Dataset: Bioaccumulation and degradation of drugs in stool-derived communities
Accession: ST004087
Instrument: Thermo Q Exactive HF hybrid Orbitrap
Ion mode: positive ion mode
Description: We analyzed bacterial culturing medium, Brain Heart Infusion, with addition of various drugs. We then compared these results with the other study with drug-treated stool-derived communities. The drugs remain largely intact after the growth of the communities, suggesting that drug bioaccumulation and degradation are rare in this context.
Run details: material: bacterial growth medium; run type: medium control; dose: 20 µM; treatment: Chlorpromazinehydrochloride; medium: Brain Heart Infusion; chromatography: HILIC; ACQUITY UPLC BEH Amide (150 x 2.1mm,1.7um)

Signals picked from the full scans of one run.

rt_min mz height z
3.02 215.6479 9.9e5 -
3.02 473.3451 9.0e5 -
3.02 654.3578 7.7e5 -
3.02 405.2103 6.3e5 -
3.02 374.2151 6.3e5 -
3.02 323.2003 6.2e5 -
3.02 429.2460 5.4e5 -
3.02 287.6726 5.1e5 -
3.02 408.2090 5.0e5 -
3.02 279.6772 4.7e5 -
3.02 459.2566 4.3e5 -
3.02 459.3294 4.2e5 -
3.02 434.2372 3.7e5 -
3.02 342.1408 3.3e5 -
3.02 387.7125 2.2e6 2
3.02 649.8195 1.9e6 2
3.02 277.1507 1.2e6 -
3.02 377.2033 1.0e6 -
3.02 414.2167 9.8e5 2
3.02 273.1735 8.6e5 2
3.02 360.1990 8.6e5 -
3.02 237.1758 8.0e5 -
3.02 244.1239 7.2e5 -
3.02 287.1772 7.1e5 -
3.02 409.7347 6.7e5 -
3.02 363.1991 6.2e5 -
3.02 618.3095 6.2e5 1
3.02 298.6853 5.3e5 -
3.02 233.1247 4.8e5 -
3.02 803.3779 4.6e5 -
3.02 525.3149 4.6e5 -
3.02 287.6812 4.5e5 -
3.02 294.6894 4.0e5 -
3.02 489.2251 3.9e5 -
3.02 315.6878 3.8e5 -
3.02 286.6848 3.8e5 -
3.02 487.2424 3.7e5 -
3.02 282.1689 3.5e5 -
3.02 542.7733 3.4e5 -
3.02 475.7573 3.3e5 -
3.03 397.2560 4.8e6 1
3.03 591.2942 4.2e6 2
3.03 201.6449 1.6e6 2
3.03 205.1184 1.4e6 -
3.03 404.2273 1.3e6 2
3.03 325.1476 1.2e6 2
3.03 551.2313 1.2e6 1
3.03 271.1038 1.1e6 -
3.03 332.1931 1.1e6 -
3.03 526.7732 9.2e5 2
3.03 489.1150 6.0e5 -
3.03 418.2047 4.3e5 -
3.03 373.6823 4.2e5 -
3.03 369.7345 4.0e5 -
3.03 321.2083 3.9e5 -
3.03 238.1552 3.6e5 -
3.03 434.2233 3.5e5 -
3.03 206.1269 3.4e5 -
3.03 273.6840 3.3e5 -
3.04 289.1620 3.7e6 1
3.04 290.1460 3.4e6 -
3.04 199.1316 1.8e6 -
3.04 335.1927 1.5e6 1
3.04 376.2192 1.2e6 -
3.04 391.1938 8.6e5 -
3.04 213.2075 8.6e5 -
3.04 402.2825 7.4e5 -
3.04 383.2404 7.3e5 -
3.04 432.2203 7.0e5 -
3.04 319.1728 6.0e5 -
3.04 366.2122 5.3e5 2
3.04 272.6822 4.8e5 -
3.04 307.2054 4.2e5 -
3.04 390.2103 4.1e5 -
3.04 301.6849 4.1e5 -
3.04 258.6790 4.0e5 -
3.04 292.1635 3.8e5 -
3.04 294.6767 3.8e5 -
3.04 98.5944 3.7e5 -
3.04 433.2407 3.4e5 -
3.04 404.2142 3.8e6 1
3.04 517.3347 3.2e6 1
3.04 518.2654 2.3e6 2
3.04 146.1653 2.2e6 -
3.04 362.2035 1.9e6 -
3.04 374.2763 1.5e6 1
3.04 363.1877 1.4e6 1
3.04 380.2030 1.1e6 -
3.04 295.1503 1.1e6 1
3.04 187.6418 1.0e6 -
3.04 237.1635 9.5e5 -
3.04 252.1627 8.5e5 -
3.04 623.2155 5.5e5 -
3.04 265.6744 4.7e5 -
3.04 309.6950 3.4e5 -
3.05 266.1661 1.4e6 2
3.05 173.1342 1.1e6 -
3.05 391.1819 8.5e5 -
3.05 252.1692 7.5e5 2
3.05 410.2135 5.5e5 -
